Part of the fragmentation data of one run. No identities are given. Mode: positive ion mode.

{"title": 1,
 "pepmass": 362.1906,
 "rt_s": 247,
 "mz": [227.0592, 301.0992, 362.1916],
 "i": [313, 393, 999]}

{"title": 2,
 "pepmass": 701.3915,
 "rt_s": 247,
 "mz": [701.3927],
 "i": [999]}

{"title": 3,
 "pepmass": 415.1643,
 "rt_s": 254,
 "mz": [171.0346, 179.0371, 209.0484, 227.0582, 228.0612, 245.0695, 246.0696, 263.0794, 264.0865, 415.1638],
 "i": [86, 52, 256, 906, 91, 999, 108, 419, 62, 96]}

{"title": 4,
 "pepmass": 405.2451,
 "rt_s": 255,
 "mz": [133.0855, 144.0797, 403.2071, 405.2451],
 "i": [66, 95, 194, 999]}

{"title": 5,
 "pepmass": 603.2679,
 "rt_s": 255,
 "mz": [209.0474, 227.0595, 228.0656, 245.0692, 246.0675, 247.0696, 263.0804, 415.1624, 416.1672, 433.1732],
 "i": [55, 291, 59, 475, 62, 46, 308, 999, 151, 53]}

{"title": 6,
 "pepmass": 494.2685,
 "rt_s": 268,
 "mz": [133.0840, 349.1775, 491.2699, 491.7598, 494.2677],
 "i": [74, 71, 69, 68, 999]}

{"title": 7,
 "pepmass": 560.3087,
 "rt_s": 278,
 "mz": [133.0830, 166.0911, 177.1135, 188.1040, 557.8145, 560.3093],
 "i": [56, 60, 55, 61, 72, 999]}

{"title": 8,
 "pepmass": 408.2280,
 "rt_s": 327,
 "mz": [168.1385, 169.1425, 186.1488, 187.1518, 195.0912, 196.0947, 378.2169, 390.2155, 391.2137, 408.2274],
 "i": [565, 74, 284, 56, 431, 62, 31, 74, 34, 999]}

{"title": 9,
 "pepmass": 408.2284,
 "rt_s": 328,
 "mz": [168.1389, 169.1446, 186.1505, 187.1523, 195.0939, 196.0943, 390.2156, 391.2187, 408.2295],
 "i": [386, 122, 228, 97, 405, 154, 69, 53, 999]}

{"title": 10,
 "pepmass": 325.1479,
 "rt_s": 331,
 "mz": [161.0169, 179.0631, 194.0840, 195.0910, 227.0619, 232.0946, 237.0460, 254.0754, 255.0770, 325.1476],
 "i": [540, 36, 61, 165, 64, 38, 37, 363, 68, 999]}

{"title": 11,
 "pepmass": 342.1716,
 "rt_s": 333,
 "mz": [106.0656, 119.0607, 120.0627, 131.0597, 148.0874, 149.0900, 195.0910, 237.1131, 313.1439, 342.1707],
 "i": [737, 999, 70, 88, 751, 61, 398, 163, 59, 700]}

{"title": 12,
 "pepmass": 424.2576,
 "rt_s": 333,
 "mz": [168.1381, 186.1475, 187.1537, 195.0912, 196.0958, 212.1179, 213.1205, 407.2526, 422.2493, 424.2611],
 "i": [233, 253, 83, 330, 67, 80, 61, 52, 59, 999]}

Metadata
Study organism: Homo sapiens
Mass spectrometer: maXis
Health: asthma
Material: child mattress dust
Title: Mattress Dust
Keywords: asthma
